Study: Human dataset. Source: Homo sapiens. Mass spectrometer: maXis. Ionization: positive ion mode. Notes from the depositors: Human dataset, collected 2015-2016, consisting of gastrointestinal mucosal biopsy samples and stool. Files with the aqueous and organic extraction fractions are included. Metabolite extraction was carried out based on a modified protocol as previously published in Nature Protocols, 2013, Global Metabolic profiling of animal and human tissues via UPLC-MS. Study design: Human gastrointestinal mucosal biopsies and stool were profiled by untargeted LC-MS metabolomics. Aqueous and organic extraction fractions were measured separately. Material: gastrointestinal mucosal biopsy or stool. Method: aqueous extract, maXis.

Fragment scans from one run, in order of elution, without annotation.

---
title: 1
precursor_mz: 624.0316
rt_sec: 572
Mz: [393.970, 455.986, 475.993, 477.987, 540.005, 558.015, 622.029, 624.034]
rel: [30, 27, 24, 47, 112, 41, 999, 23]

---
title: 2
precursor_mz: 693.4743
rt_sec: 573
Mz: [95.102, 171.156, 181.135, 260.916, 269.172, 313.180, 355.184, 378.047, 398.971, 410.049, 609.095, 659.038, 691.479, 693.472]
rel: [85, 74, 84, 83, 86, 74, 76, 80, 80, 78, 92, 81, 74, 999]

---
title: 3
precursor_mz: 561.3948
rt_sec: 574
Mz: [170.089, 184.071, 212.980, 240.952, 245.060, 261.042, 322.110, 359.663, 375.019, 444.528, 456.153, 459.213, 483.251, 561.396]
rel: [11, 19, 11, 14, 13, 14, 15, 11, 11, 11, 12, 12, 11, 999]

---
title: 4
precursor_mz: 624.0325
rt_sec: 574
Mz: [393.969, 413.975, 455.986, 475.993, 477.989, 540.004, 558.015, 622.029, 624.033]
rel: [26, 20, 26, 28, 48, 128, 46, 999, 22]

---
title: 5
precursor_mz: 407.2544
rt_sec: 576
Mz: [53.915, 95.092, 113.000, 121.099, 134.957, 149.027, 167.021, 169.025, 169.060, 179.116, 187.003, 188.960, 211.102, 350.766]
rel: [103, 105, 797, 101, 116, 138, 108, 999, 101, 108, 101, 123, 101, 105]

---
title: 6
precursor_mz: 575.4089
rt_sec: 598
Mz: [168.112, 184.080, 193.070, 239.095, 244.921, 245.092, 253.930, 265.153, 349.078, 356.872, 417.298, 471.073, 490.019, 575.411]
rel: [87, 87, 94, 90, 96, 97, 87, 128, 90, 93, 94, 88, 97, 999]

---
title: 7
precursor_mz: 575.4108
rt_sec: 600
Mz: [144.075, 193.119, 261.759, 293.206, 295.190, 307.933, 322.240, 356.737, 383.182, 446.773, 515.260, 573.029, 573.501, 575.410]
rel: [69, 76, 70, 75, 72, 74, 71, 76, 70, 77, 100, 114, 75, 999]

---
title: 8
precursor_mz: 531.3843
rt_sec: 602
Mz: [150.953, 173.015, 202.974, 207.966, 218.913, 234.023, 261.248, 282.281, 371.165, 387.114, 437.843, 439.059, 453.021, 531.386]
rel: [104, 100, 108, 96, 112, 112, 96, 95, 92, 101, 106, 103, 112, 999]

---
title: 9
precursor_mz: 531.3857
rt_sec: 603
Mz: [152.061, 201.930, 219.876, 235.851, 244.970, 286.128, 305.076, 349.851, 447.214, 449.248, 453.063, 469.224, 471.228, 531.383]
rel: [82, 95, 87, 81, 85, 75, 79, 86, 125, 81, 75, 90, 83, 999]

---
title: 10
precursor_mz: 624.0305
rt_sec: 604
Mz: [393.969, 413.975, 455.986, 475.993, 477.988, 540.005, 541.007, 558.015, 622.029, 624.032]
rel: [37, 25, 25, 34, 51, 114, 20, 47, 999, 23]

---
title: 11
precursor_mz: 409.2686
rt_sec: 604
Mz: [94.985, 111.120, 112.999, 122.061, 138.011, 169.026, 170.025, 185.993, 216.043, 250.061, 282.936, 321.219, 367.188, 397.234]
rel: [115, 147, 999, 112, 105, 868, 178, 113, 104, 123, 112, 121, 107, 127]

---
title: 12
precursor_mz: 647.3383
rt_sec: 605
Mz: [86.097, 87.921, 126.023, 133.086, 182.137, 184.072, 316.836, 376.133, 397.484, 466.755, 477.201, 644.011, 644.056, 647.338]
rel: [118, 90, 106, 104, 97, 999, 98, 103, 96, 94, 93, 118, 98, 943]

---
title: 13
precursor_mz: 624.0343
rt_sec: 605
Mz: [331.953, 393.970, 413.976, 455.987, 475.993, 477.988, 540.006, 541.007, 558.015, 622.029, 624.034]
rel: [25, 38, 21, 31, 29, 45, 135, 21, 43, 999, 26]

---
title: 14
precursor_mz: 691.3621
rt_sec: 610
Mz: [184.079, 216.142, 350.792, 355.233, 367.181, 415.047, 430.772, 509.170, 520.885, 601.340, 602.022, 644.323, 649.987, 691.362]
rel: [125, 123, 148, 129, 204, 117, 125, 129, 148, 138, 154, 173, 127, 999]

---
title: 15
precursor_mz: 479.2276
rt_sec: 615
Mz: [130.994, 166.089, 176.967, 207.900, 211.900, 221.935, 222.083, 232.087, 248.066, 284.986, 288.966, 296.920, 365.297, 479.227]
rel: [17, 18, 18, 17, 18, 18, 21, 18, 20, 18, 21, 21, 24, 999]

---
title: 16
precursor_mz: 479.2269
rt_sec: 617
Mz: [115.966, 156.995, 178.993, 211.096, 233.023, 243.972, 276.051, 285.880, 297.009, 340.299, 370.105, 375.212, 425.811, 479.228]
rel: [15, 13, 12, 12, 14, 13, 12, 12, 13, 12, 13, 13, 13, 999]

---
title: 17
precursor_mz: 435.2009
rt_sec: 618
Mz: [55.922, 95.084, 104.020, 113.000, 145.124, 147.053, 159.980, 169.024, 172.114, 208.051, 219.213, 248.884, 315.146, 435.201]
rel: [24, 25, 24, 83, 27, 24, 27, 245, 27, 26, 27, 38, 31, 999]

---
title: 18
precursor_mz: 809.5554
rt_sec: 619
Mz: [172.065, 184.072, 211.110, 266.122, 281.934, 297.037, 427.692, 453.029, 461.219, 464.979, 475.344, 696.984, 706.298, 809.555]
rel: [79, 250, 87, 98, 93, 87, 81, 83, 83, 81, 79, 99, 83, 999]

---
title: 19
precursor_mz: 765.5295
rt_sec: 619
Mz: [123.113, 169.025, 213.050, 214.122, 283.257, 287.084, 292.699, 321.085, 451.537, 565.229, 574.215, 714.409, 763.618, 765.531]
rel: [44, 47, 52, 41, 58, 41, 40, 45, 50, 52, 50, 45, 45, 999]

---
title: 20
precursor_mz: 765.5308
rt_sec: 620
Mz: [97.101, 115.081, 169.028, 184.073, 285.154, 331.338, 342.182, 369.397, 412.484, 429.815, 543.291, 630.427, 655.481, 765.530]
rel: [44, 46, 42, 102, 40, 46, 43, 51, 42, 41, 43, 46, 42, 999]

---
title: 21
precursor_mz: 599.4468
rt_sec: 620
Mz: [111.067, 160.990, 185.008, 211.073, 241.078, 246.072, 285.165, 301.142, 323.193, 345.241, 378.817, 462.663, 558.024, 599.445]
rel: [76, 82, 73, 78, 73, 77, 93, 95, 82, 74, 75, 101, 90, 999]

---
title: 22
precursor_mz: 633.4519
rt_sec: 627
Mz: [198.233, 201.030, 220.108, 247.093, 255.201, 319.260, 329.001, 342.910, 357.240, 363.295, 458.095, 479.083, 551.453, 633.453]
rel: [24, 25, 27, 23, 24, 26, 22, 22, 29, 21, 27, 22, 21, 999]

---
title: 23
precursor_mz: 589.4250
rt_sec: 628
Mz: [125.992, 131.972, 151.953, 180.029, 184.938, 200.979, 294.013, 313.353, 326.698, 351.172, 474.067, 488.092, 519.135, 589.425]
rel: [23, 20, 19, 22, 20, 22, 19, 21, 20, 21, 22, 23, 20, 999]

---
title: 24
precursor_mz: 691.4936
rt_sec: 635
Mz: [111.092, 184.074, 330.868, 364.782, 429.095, 480.206, 505.240, 521.870, 522.106, 539.974, 572.016, 629.156, 657.983, 691.494]
rel: [63, 104, 75, 62, 63, 69, 68, 62, 64, 63, 64, 78, 62, 999]

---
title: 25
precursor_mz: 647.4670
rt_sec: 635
Mz: [146.086, 251.935, 277.973, 285.883, 310.870, 347.887, 367.200, 381.215, 502.037, 524.575, 557.139, 559.121, 589.158, 647.468]
rel: [36, 35, 35, 46, 37, 37, 38, 45, 35, 46, 52, 35, 37, 999]

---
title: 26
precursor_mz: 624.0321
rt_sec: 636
Mz: [393.969, 413.975, 415.970, 455.986, 475.992, 477.989, 540.005, 558.016, 622.029]
rel: [36, 23, 22, 25, 28, 52, 125, 38, 999]

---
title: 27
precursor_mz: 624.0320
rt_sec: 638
Mz: [393.969, 455.987, 475.993, 477.988, 540.005, 558.016, 622.029]
rel: [31, 27, 31, 47, 134, 42, 999]

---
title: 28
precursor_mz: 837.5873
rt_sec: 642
Mz: [92.056, 175.079, 184.073, 199.946, 238.087, 319.221, 341.307, 397.951, 424.725, 442.213, 575.520, 601.344, 678.919, 837.586]
rel: [86, 101, 151, 101, 96, 87, 229, 100, 97, 104, 97, 89, 101, 999]

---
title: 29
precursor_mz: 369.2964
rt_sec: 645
Mz: [107.090, 109.103, 131.090, 141.011, 160.983, 164.931, 179.178, 192.005, 215.964, 221.943, 311.014, 327.227, 340.225, 369.296]
rel: [76, 77, 92, 67, 68, 71, 72, 87, 69, 77, 75, 172, 69, 999]

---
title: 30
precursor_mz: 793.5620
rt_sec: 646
Mz: [184.073, 329.246, 351.254, 393.747, 399.174, 425.983, 439.156, 499.192, 510.777, 528.274, 605.568, 750.062, 786.093, 793.563]
rel: [59, 34, 30, 33, 33, 36, 34, 34, 31, 36, 32, 35, 35, 999]

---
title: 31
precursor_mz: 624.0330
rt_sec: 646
Mz: [393.970, 413.975, 455.985, 475.992, 477.987, 540.004, 558.013, 622.029, 624.032]
rel: [32, 22, 24, 33, 58, 123, 41, 999, 22]

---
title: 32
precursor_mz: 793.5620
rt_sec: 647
Mz: [112.096, 120.082, 133.083, 184.071, 221.156, 240.131, 330.145, 336.087, 348.836, 438.384, 598.715, 623.043, 785.118, 793.562]
rel: [38, 64, 36, 110, 42, 37, 39, 35, 35, 36, 40, 35, 39, 999]

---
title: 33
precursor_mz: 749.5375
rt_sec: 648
Mz: [93.044, 98.978, 175.097, 184.072, 287.138, 339.182, 343.192, 358.778, 527.032, 643.914, 668.487, 741.480, 747.521, 749.538]
rel: [26, 28, 26, 110, 31, 46, 27, 33, 27, 26, 28, 28, 31, 999]

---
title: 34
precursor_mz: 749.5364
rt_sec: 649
Mz: [57.040, 130.061, 184.074, 209.140, 226.154, 325.176, 375.389, 388.791, 412.847, 427.153, 506.272, 536.221, 622.008, 749.535]
rel: [16, 16, 53, 16, 16, 20, 17, 17, 15, 16, 15, 16, 21, 999]

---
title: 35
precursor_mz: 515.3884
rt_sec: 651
Mz: [139.040, 172.966, 197.026, 203.056, 214.981, 235.948, 237.012, 324.195, 334.762, 442.506, 481.340, 491.211, 513.341, 515.389]
rel: [25, 30, 25, 26, 27, 25, 26, 26, 24, 28, 33, 30, 29, 999]

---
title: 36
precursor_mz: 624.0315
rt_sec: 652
Mz: [393.970, 455.987, 475.991, 477.988, 540.004, 558.016, 622.029, 624.031]
rel: [35, 35, 41, 57, 119, 45, 999, 22]

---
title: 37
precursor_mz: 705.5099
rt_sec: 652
Mz: [176.135, 184.072, 194.051, 201.083, 257.199, 475.266, 479.201, 518.800, 580.797, 583.344, 605.573, 655.334, 665.668, 705.509]
rel: [22, 68, 22, 20, 22, 24, 22, 29, 22, 22, 20, 23, 21, 999]

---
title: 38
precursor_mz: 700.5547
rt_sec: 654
Mz: [150.838, 177.115, 184.072, 213.223, 214.222, 221.136, 257.247, 258.246, 265.160, 282.983, 301.277, 323.214, 349.208, 363.159]
rel: [291, 999, 623, 356, 303, 388, 635, 409, 384, 295, 384, 340, 295, 376]

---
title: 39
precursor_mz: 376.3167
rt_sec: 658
Mz: [163.007, 169.008, 170.996, 172.997, 182.991, 185.012, 191.005, 197.015, 232.087, 254.015, 289.095, 333.150, 335.166, 376.317]
rel: [167, 151, 162, 125, 114, 116, 133, 151, 148, 116, 112, 151, 291, 999]

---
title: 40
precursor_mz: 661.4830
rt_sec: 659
Mz: [154.124, 185.170, 263.086, 269.087, 334.155, 353.160, 357.232, 358.168, 359.158, 381.934, 579.275, 617.335, 653.473, 661.483]
rel: [10, 11, 10, 11, 11, 10, 14, 11, 15, 12, 10, 13, 11, 999]

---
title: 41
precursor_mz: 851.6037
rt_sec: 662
Mz: [112.090, 176.146, 177.107, 184.070, 217.134, 357.213, 365.967, 385.177, 424.062, 540.991, 631.821, 760.864, 848.680, 851.603]
rel: [25, 24, 34, 31, 20, 25, 24, 22, 20, 22, 25, 27, 21, 999]

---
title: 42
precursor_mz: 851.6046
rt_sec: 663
Mz: [117.086, 177.111, 200.140, 233.072, 415.298, 481.178, 518.818, 544.835, 545.262, 642.392, 719.337, 755.713, 787.856, 851.604]
rel: [34, 24, 21, 21, 21, 23, 21, 25, 20, 24, 20, 27, 26, 999]

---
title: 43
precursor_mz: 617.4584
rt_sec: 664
Mz: [127.990, 186.960, 289.943, 331.948, 371.969, 391.969, 393.970, 415.964, 455.985, 476.013, 477.990, 540.002, 558.016, 617.457]
rel: [28, 27, 34, 30, 24, 27, 59, 37, 77, 35, 99, 175, 44, 999]

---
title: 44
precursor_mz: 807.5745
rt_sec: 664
Mz: [112.999, 117.092, 155.832, 184.073, 210.055, 233.163, 272.926, 287.195, 526.804, 530.597, 544.000, 602.583, 757.873, 807.578]
rel: [37, 40, 47, 60, 39, 38, 37, 39, 39, 44, 39, 67, 45, 999]

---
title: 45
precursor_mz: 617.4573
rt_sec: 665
Mz: [289.941, 290.928, 331.950, 339.251, 353.958, 371.963, 393.969, 413.970, 455.986, 475.988, 477.987, 540.005, 558.012, 617.458]
rel: [21, 27, 20, 19, 21, 19, 42, 43, 28, 48, 57, 163, 47, 999]

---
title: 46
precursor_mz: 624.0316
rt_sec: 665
Mz: [393.969, 415.971, 455.985, 475.992, 477.988, 540.005, 558.015, 622.029, 624.033]
rel: [30, 24, 25, 25, 44, 123, 38, 999, 23]

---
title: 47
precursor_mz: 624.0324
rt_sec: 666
Mz: [331.953, 393.969, 413.976, 455.986, 475.991, 477.989, 540.005, 558.016, 622.029, 624.033]
rel: [23, 34, 23, 34, 31, 58, 148, 42, 999, 22]

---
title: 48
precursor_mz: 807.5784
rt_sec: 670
Mz: [113.073, 127.148, 184.072, 265.169, 291.048, 302.163, 332.932, 622.041, 637.896, 736.676, 799.908, 803.624, 805.380, 807.578]
rel: [12, 15, 41, 13, 14, 15, 13, 23, 16, 15, 14, 13, 13, 999]

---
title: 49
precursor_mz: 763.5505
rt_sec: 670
Mz: [121.090, 184.072, 185.077, 186.076, 190.908, 205.052, 298.124, 343.224, 487.047, 557.951, 598.613, 650.615, 701.120, 763.550]
rel: [20, 63, 61, 31, 23, 20, 21, 21, 22, 21, 23, 21, 30, 999]

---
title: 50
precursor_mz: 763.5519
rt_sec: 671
Mz: [104.106, 111.120, 179.121, 184.073, 186.077, 215.059, 253.183, 318.305, 506.294, 523.215, 575.797, 630.817, 761.591, 763.551]
rel: [12, 13, 12, 66, 17, 11, 11, 15, 11, 13, 11, 13, 13, 999]

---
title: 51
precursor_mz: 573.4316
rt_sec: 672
Mz: [151.040, 184.889, 261.925, 270.946, 349.200, 357.852, 382.042, 386.733, 391.326, 395.959, 429.292, 461.005, 490.391, 573.430]
rel: [20, 20, 21, 21, 26, 20, 21, 23, 24, 20, 23, 21, 22, 999]

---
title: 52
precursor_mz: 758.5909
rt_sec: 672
Mz: [111.113, 125.003, 136.074, 169.196, 177.113, 184.072, 185.077, 213.219, 239.156, 257.247, 301.272, 331.179, 574.643, 747.832]
rel: [36, 36, 41, 74, 90, 999, 78, 136, 38, 137, 91, 37, 35, 49]

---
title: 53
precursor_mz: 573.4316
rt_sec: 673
Mz: [175.118, 203.067, 301.131, 306.362, 310.772, 331.164, 361.316, 391.676, 418.423, 457.104, 488.839, 489.997, 569.656, 573.432]
rel: [11, 12, 11, 11, 11, 12, 10, 11, 11, 12, 11, 11, 13, 999]

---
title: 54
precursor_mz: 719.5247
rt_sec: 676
Mz: [149.129, 184.036, 184.074, 229.071, 293.209, 301.138, 354.888, 394.225, 460.118, 498.480, 516.245, 592.888, 702.879, 719.524]
rel: [17, 16, 45, 16, 16, 18, 18, 17, 17, 16, 17, 17, 19, 999]

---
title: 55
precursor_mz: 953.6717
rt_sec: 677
Mz: [169.193, 171.122, 178.111, 221.139, 419.509, 453.190, 457.240, 458.682, 521.266, 570.315, 634.116, 700.399, 892.500, 953.674]
rel: [71, 72, 60, 91, 60, 90, 61, 74, 74, 70, 63, 62, 64, 999]

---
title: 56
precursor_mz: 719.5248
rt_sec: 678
Mz: [175.134, 184.072, 279.177, 314.145, 373.232, 446.067, 461.236, 462.868, 481.178, 558.862, 623.057, 696.333, 717.392, 719.525]
rel: [8, 52, 8, 8, 8, 8, 8, 8, 8, 8, 8, 8, 9, 999]

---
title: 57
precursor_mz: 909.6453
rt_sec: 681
Mz: [96.071, 204.087, 221.139, 278.835, 302.277, 406.963, 437.885, 477.145, 498.268, 572.725, 657.651, 789.251, 902.050, 909.645]
rel: [19, 19, 19, 23, 24, 21, 19, 22, 19, 19, 19, 19, 20, 999]

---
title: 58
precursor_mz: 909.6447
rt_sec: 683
Mz: [128.907, 146.984, 204.087, 219.116, 252.269, 393.183, 461.240, 608.012, 627.705, 702.763, 836.586, 906.710, 908.141, 909.646]
rel: [33, 32, 45, 32, 29, 29, 29, 31, 29, 30, 34, 34, 36, 999]

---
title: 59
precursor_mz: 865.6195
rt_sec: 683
Mz: [133.088, 175.089, 222.124, 247.181, 310.155, 331.200, 332.185, 349.185, 355.225, 439.229, 472.246, 520.275, 840.736, 865.618]
rel: [21, 17, 19, 19, 29, 18, 24, 26, 19, 17, 18, 18, 17, 999]

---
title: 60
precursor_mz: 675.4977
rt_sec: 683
Mz: [177.171, 184.074, 204.111, 298.965, 313.170, 321.231, 321.277, 345.241, 354.847, 377.781, 452.792, 508.820, 565.035, 675.498]
rel: [16, 38, 14, 13, 16, 16, 14, 15, 18, 15, 14, 14, 14, 999]

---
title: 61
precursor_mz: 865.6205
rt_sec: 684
Mz: [110.112, 177.126, 280.135, 302.274, 331.176, 361.150, 393.969, 394.272, 443.309, 609.164, 810.032, 861.676, 861.754, 865.619]
rel: [13, 13, 12, 20, 20, 13, 13, 17, 15, 12, 13, 13, 15, 999]

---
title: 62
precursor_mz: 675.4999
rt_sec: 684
Mz: [111.030, 169.191, 184.068, 236.162, 313.079, 345.304, 422.695, 471.478, 535.287, 537.257, 548.046, 664.592, 673.478, 675.499]
rel: [11, 11, 18, 9, 10, 10, 10, 9, 11, 10, 9, 10, 10, 999]

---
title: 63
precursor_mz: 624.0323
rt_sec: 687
Mz: [393.970, 455.987, 475.994, 477.989, 540.005, 558.014, 622.029]
rel: [28, 30, 30, 49, 119, 44, 999]

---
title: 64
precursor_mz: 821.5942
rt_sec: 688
Mz: [108.092, 184.073, 185.076, 204.084, 205.089, 213.224, 286.148, 291.235, 308.139, 339.221, 372.253, 515.776, 806.883, 821.593]
rel: [23, 68, 32, 23, 28, 26, 22, 36, 21, 22, 26, 24, 21, 999]

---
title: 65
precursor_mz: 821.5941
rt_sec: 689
Mz: [130.067, 133.088, 160.013, 184.073, 185.081, 213.224, 262.148, 294.146, 296.236, 414.760, 442.757, 620.644, 814.360, 821.593]
rel: [16, 14, 13, 21, 14, 13, 14, 13, 14, 14, 13, 14, 14, 999]

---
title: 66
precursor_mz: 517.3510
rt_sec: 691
Mz: [169.025, 179.145, 181.050, 198.975, 218.974, 220.170, 301.143, 333.187, 342.289, 350.022, 395.118, 477.275, 478.275, 517.348]
rel: [74, 67, 70, 81, 62, 73, 70, 91, 65, 61, 65, 75, 82, 999]

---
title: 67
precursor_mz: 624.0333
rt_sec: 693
Mz: [393.969, 455.987, 475.992, 477.989, 540.005, 558.015, 622.029, 624.032]
rel: [28, 23, 25, 52, 111, 40, 999, 23]

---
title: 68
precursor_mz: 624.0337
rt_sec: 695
Mz: [331.953, 393.970, 455.986, 475.993, 477.989, 540.005, 558.016, 622.029, 624.032]
rel: [24, 29, 38, 28, 43, 129, 47, 999, 28]

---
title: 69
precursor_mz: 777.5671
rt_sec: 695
Mz: [120.976, 127.157, 184.071, 186.080, 242.955, 247.147, 284.812, 449.369, 461.385, 585.958, 641.007, 665.433, 714.978, 777.566]
rel: [14, 16, 32, 16, 14, 14, 15, 15, 13, 14, 15, 13, 16, 999]

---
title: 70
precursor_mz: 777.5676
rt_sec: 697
Mz: [184.073, 282.989, 302.820, 420.080, 478.327, 491.876, 501.729, 530.808, 543.736, 600.784, 673.177, 689.968, 707.334, 777.568]
rel: [11, 7, 6, 7, 6, 6, 7, 8, 6, 7, 6, 6, 10, 999]

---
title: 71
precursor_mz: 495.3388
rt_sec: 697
Mz: [144.076, 155.103, 177.110, 184.072, 233.172, 292.148, 331.211, 333.187, 364.186, 375.193, 377.208, 378.220, 441.200, 495.337]
rel: [83, 65, 88, 100, 76, 71, 89, 130, 65, 94, 83, 69, 72, 999]

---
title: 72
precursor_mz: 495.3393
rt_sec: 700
Mz: [144.075, 154.873, 184.072, 189.992, 196.067, 221.902, 253.756, 257.247, 277.957, 289.159, 331.172, 395.106, 492.322, 495.338]
rel: [144, 116, 129, 118, 116, 124, 113, 115, 151, 116, 167, 131, 127, 999]

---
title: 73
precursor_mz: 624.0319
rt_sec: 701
Mz: [393.970, 413.976, 415.971, 455.985, 475.991, 477.988, 540.005, 558.014, 622.029, 624.032]
rel: [39, 23, 22, 33, 29, 57, 135, 52, 999, 28]

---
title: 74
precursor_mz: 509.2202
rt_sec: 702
Mz: [101.054, 145.071, 147.052, 174.068, 184.014, 186.995, 214.990, 225.013, 257.152, 293.298, 312.053, 326.766, 408.481, 509.220]
rel: [11, 11, 11, 10, 10, 10, 12, 12, 12, 11, 12, 11, 11, 999]

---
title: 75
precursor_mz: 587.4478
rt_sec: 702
Mz: [133.086, 179.931, 235.256, 248.991, 259.247, 291.873, 299.137, 304.112, 311.196, 476.003, 557.491, 558.015, 559.016, 587.447]
rel: [17, 16, 18, 16, 23, 19, 15, 18, 16, 21, 15, 35, 20, 999]

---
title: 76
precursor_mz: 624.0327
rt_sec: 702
Mz: [393.968, 413.975, 455.985, 475.993, 477.989, 540.005, 558.017, 622.029, 624.031]
rel: [31, 22, 26, 28, 49, 122, 32, 999, 27]

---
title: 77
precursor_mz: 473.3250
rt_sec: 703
Mz: [118.097, 133.087, 247.137, 251.044, 251.084, 266.258, 305.844, 307.108, 333.191, 363.169, 367.818, 371.238, 389.250, 473.326]
rel: [152, 158, 156, 154, 165, 167, 165, 891, 342, 600, 147, 189, 160, 999]

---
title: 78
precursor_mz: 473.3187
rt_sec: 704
Mz: [102.066, 177.108, 251.041, 252.053, 263.953, 289.158, 307.106, 314.204, 333.185, 333.241, 356.822, 363.170, 471.323, 473.320]
rel: [134, 238, 360, 141, 139, 130, 329, 134, 327, 126, 124, 223, 182, 999]

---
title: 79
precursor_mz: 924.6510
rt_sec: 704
Mz: [177.105, 183.080, 264.260, 339.242, 405.440, 430.820, 490.975, 545.366, 622.027, 688.702, 756.548, 920.710, 921.990, 924.650]
rel: [24, 29, 25, 23, 28, 23, 24, 23, 27, 27, 26, 26, 39, 999]

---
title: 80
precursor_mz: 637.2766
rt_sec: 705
Mz: [147.112, 163.009, 189.153, 337.009, 393.069, 393.148, 394.072, 469.096, 525.155, 526.156, 581.217, 582.219, 583.216, 637.276]
rel: [73, 56, 54, 403, 434, 47, 79, 81, 340, 167, 999, 309, 111, 361]

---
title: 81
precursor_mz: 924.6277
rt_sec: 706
Mz: [179.004, 184.090, 204.079, 223.132, 285.911, 301.121, 356.133, 584.266, 659.261, 813.311, 887.766, 921.962, 922.593, 924.626]
rel: [30, 41, 51, 35, 37, 56, 39, 33, 43, 34, 34, 102, 35, 999]

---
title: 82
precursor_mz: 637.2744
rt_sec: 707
Mz: [147.110, 239.032, 295.093, 337.008, 338.012, 393.067, 394.069, 469.095, 525.153, 526.157, 581.214, 582.218, 583.217, 637.273]
rel: [155, 82, 35, 427, 82, 375, 82, 100, 455, 134, 999, 348, 62, 325]

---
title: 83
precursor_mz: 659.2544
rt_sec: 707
Mz: [301.141, 315.217, 331.258, 352.983, 371.209, 445.237, 473.526, 511.823, 518.297, 577.365, 639.295, 656.210, 657.269, 659.253]
rel: [34, 38, 30, 35, 31, 30, 30, 34, 37, 30, 46, 32, 33, 999]

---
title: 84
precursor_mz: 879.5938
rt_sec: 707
Mz: [133.082, 159.067, 161.112, 169.184, 184.064, 213.150, 258.234, 305.892, 366.121, 451.229, 577.508, 713.962, 877.452, 879.595]
rel: [14, 14, 18, 15, 14, 13, 13, 14, 13, 13, 14, 15, 13, 999]

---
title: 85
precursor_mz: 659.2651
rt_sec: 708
Mz: [177.166, 204.079, 218.991, 272.186, 313.294, 317.906, 359.227, 387.885, 393.042, 402.086, 444.716, 615.614, 625.214, 659.265]
rel: [113, 105, 88, 95, 98, 104, 88, 88, 101, 99, 105, 96, 95, 999]

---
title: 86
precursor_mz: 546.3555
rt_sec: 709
Mz: [117.088, 167.888, 177.110, 191.144, 229.056, 230.070, 242.948, 276.919, 333.181, 421.217, 542.951, 543.403, 544.407, 546.355]
rel: [113, 75, 71, 79, 71, 82, 73, 74, 97, 72, 75, 243, 309, 999]

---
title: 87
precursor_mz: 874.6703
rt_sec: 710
Mz: [117.091, 127.144, 133.085, 169.192, 170.196, 177.109, 178.115, 213.216, 257.241, 258.248, 265.157, 301.274, 491.384, 874.677]
rel: [686, 403, 600, 999, 399, 768, 399, 507, 600, 410, 354, 679, 593, 977]

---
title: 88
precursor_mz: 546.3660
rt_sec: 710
Mz: [176.983, 179.063, 185.079, 307.048, 313.205, 372.936, 377.212, 479.801, 485.364, 500.140, 543.414, 544.417, 544.565, 546.365]
rel: [67, 55, 59, 58, 64, 58, 67, 63, 88, 59, 384, 388, 59, 999]

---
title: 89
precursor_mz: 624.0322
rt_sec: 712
Mz: [331.953, 393.970, 415.971, 455.986, 475.994, 477.989, 540.005, 558.015, 622.029, 624.032]
rel: [21, 32, 21, 29, 29, 46, 127, 45, 999, 27]

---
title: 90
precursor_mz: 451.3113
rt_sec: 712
Mz: [131.085, 160.990, 218.975, 219.911, 235.747, 260.006, 289.165, 316.836, 321.213, 345.182, 366.687, 413.783, 449.212, 451.314]
rel: [153, 153, 148, 155, 163, 184, 199, 163, 155, 158, 150, 168, 163, 999]

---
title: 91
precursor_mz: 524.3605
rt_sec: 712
Mz: [133.083, 167.036, 173.028, 177.102, 181.039, 195.161, 218.748, 228.266, 252.958, 333.190, 334.186, 377.216, 433.248, 524.356]
rel: [104, 50, 75, 52, 55, 60, 62, 54, 50, 99, 82, 50, 77, 999]
